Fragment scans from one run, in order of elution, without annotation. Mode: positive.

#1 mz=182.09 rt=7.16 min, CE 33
[105.00,22];
[133.01,461];
[134.02,1000];
[134.95,415];
[135.97,63];
[162.16,36];
[163.32,93];
[163.95,229];
[165.17,40]

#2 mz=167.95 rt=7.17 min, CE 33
[83.79,360];
[84.90,96];
[105.00,23];
[111.03,23];
[120.87,518];
[121.92,307];
[123.00,68];
[124.92,25];
[129.98,36];
[131.00,48];
[132.04,30];
[133.07,28];
[136.14,30];
[139.04,209];
[140.00,266];
[148.99,526];
[149.85,1000];
[151.02,707];
[168.07,44]

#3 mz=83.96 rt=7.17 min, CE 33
[83.92,1000]

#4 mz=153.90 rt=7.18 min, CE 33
[106.96,41];
[109.07,26];
[124.88,56];
[125.89,23];
[134.95,158];
[135.88,1000];
[137.00,40];
[153.94,32]

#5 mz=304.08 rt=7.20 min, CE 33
[199.14,167];
[285.25,20];
[286.91,1000]

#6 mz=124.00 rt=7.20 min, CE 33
[67.75,79];
[78.95,20];
[94.92,33];
[105.89,49];
[106.87,1000];
[123.96,670]

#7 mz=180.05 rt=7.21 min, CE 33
[123.01,37];
[132.09,124];
[133.00,588];
[134.08,652];
[135.07,191];
[151.06,63];
[151.96,39];
[160.88,135];
[161.92,229];
[163.02,1000];
[180.11,30]

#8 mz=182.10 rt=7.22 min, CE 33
[104.95,21];
[132.98,450];
[133.99,1000];
[135.04,419];
[136.07,59];
[161.88,35];
[163.02,75];
[163.84,253];
[164.97,39]

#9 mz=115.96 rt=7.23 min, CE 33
[69.04,22];
[69.90,21];
[72.80,24];
[83.85,1000];
[86.90,59];
[87.95,28];
[96.89,185];
[97.92,36];
[98.96,30];
[116.02,739]

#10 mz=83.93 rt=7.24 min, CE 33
[83.89,1000]

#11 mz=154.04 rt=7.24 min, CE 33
[106.98,39];
[108.96,31];
[125.05,61];
[125.98,30];
[135.22,202];
[135.90,1000];
[136.94,40];
[153.93,47]

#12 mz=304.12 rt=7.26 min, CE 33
[198.99,184];
[285.54,41];
[286.83,1000]

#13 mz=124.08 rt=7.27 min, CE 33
[67.90,70];
[78.92,25];
[94.97,31];
[106.12,88];
[106.97,1000];
[123.95,707]

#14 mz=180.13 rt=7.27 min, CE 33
[123.09,32];
[131.86,93];
[133.01,690];
[133.99,1000];
[134.94,250];
[136.09,21];
[151.08,50];
[152.10,26];
[161.01,103];
[162.16,255];
[163.13,747];
[180.06,29]

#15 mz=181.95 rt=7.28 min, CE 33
[132.95,451];
[134.00,1000];
[134.93,387];
[135.99,49];
[162.08,38];
[163.17,86];
[163.92,232];
[164.99,31]

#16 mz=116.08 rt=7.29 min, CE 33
[55.86,21];
[72.92,25];
[83.94,1000];
[86.80,54];
[88.02,38];
[96.91,166];
[97.87,40];
[98.83,30];
[116.00,778]

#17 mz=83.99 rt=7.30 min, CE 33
[83.85,1000]

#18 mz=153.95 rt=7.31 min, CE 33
[106.91,34];
[109.01,23];
[124.86,43];
[125.82,27];
[134.86,105];
[135.80,1000];
[137.01,35];
[153.91,26]

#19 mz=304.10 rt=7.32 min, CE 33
[199.15,166];
[285.74,58];
[286.88,1000]

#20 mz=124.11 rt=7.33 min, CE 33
[67.89,69];
[78.86,21];
[105.85,49];
[106.91,1000];
[123.99,742]

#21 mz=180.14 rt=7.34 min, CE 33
[122.89,34];
[131.92,98];
[132.97,718];
[134.01,1000];
[135.02,232];
[151.06,40];
[152.13,27];
[160.91,115];
[161.94,139];
[163.02,716];
[179.95,23]

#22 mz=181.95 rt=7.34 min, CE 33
[133.03,450];
[133.95,1000];
[134.94,350];
[136.00,56];
[162.03,39];
[163.27,98];
[163.87,190];
[165.11,27]

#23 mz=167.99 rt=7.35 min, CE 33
[83.87,323];
[85.00,61];
[107.05,36];
[111.00,28];
[121.06,479];
[122.00,227];
[123.08,73];
[124.37,25];
[125.06,33];
[130.08,25];
[131.06,32];
[131.95,26];
[136.03,24];
[139.00,156];
[139.94,268];
[148.98,361];
[149.90,1000];
[151.01,778]

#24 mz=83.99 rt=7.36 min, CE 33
[83.87,1000]

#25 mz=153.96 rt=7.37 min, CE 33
[106.96,37];
[125.00,50];
[125.94,21];
[135.13,174];
[135.85,1000];
[136.87,38];
[153.96,45]

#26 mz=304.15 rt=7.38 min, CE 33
[199.07,165];
[285.55,54];
[286.90,1000]

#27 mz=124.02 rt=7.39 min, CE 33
[67.92,54];
[94.96,30];
[106.89,1000];
[123.82,646]

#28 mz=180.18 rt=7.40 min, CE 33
[132.01,77];
[132.99,742];
[134.01,1000];
[135.06,241];
[136.05,26];
[151.02,34];
[151.91,24];
[160.89,77];
[161.93,154];
[163.07,677];
[180.06,27]

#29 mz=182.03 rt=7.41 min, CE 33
[133.04,456];
[133.98,1000];
[135.00,399];
[136.08,57];
[161.88,27];
[163.04,83];
[163.82,245];
[164.94,44]

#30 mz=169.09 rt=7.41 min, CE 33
[84.95,34];
[109.05,25];
[121.92,60];
[123.02,70];
[124.98,28];
[140.06,97];
[141.03,1000];
[149.99,147];
[150.99,543];
[151.94,135]

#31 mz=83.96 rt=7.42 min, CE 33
[83.86,1000]

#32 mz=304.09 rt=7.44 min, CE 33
[199.12,199];
[286.11,151];
[286.88,1000]

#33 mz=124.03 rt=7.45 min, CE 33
[67.77,73];
[78.82,31];
[94.91,41];
[106.15,93];
[107.01,1000];
[123.87,812]

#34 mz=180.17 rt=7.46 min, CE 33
[123.02,20];
[131.98,88];
[133.09,821];
[134.05,1000];
[135.02,220];
[150.98,32];
[152.10,22];
[161.05,88];
[161.99,145];
[163.01,701];
[180.19,21]

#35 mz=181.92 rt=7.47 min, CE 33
[133.03,473];
[134.00,1000];
[134.97,390];
[136.10,56];
[160.90,22];
[161.97,33];
[163.23,112];
[163.91,179];
[165.04,31]

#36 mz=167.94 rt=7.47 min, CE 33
[83.86,348];
[84.82,87];
[108.93,26];
[121.04,601];
[121.96,189];
[122.91,85];
[124.08,32];
[124.97,32];
[130.15,29];
[131.04,43];
[131.91,49];
[133.04,26];
[134.81,36];
[135.98,29];
[137.99,24];
[138.98,182];
[139.98,284];
[149.00,475];
[149.98,1000];
[151.04,838];
[168.08,72]

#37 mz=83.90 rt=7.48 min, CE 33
[83.11,16];
[83.92,1000]

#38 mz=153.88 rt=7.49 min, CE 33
[106.94,43];
[109.06,36];
[124.93,49];
[125.81,38];
[134.94,155];
[135.84,1000];
[137.10,39];
[153.87,43]

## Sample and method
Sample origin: Nicotiana tabacum
Method: LC-MS positive ion mode, Thermo LTQ
Material: leaf
Strain: White Burley
Dataset: M-CMV infected Nicotiana tabacum
Repository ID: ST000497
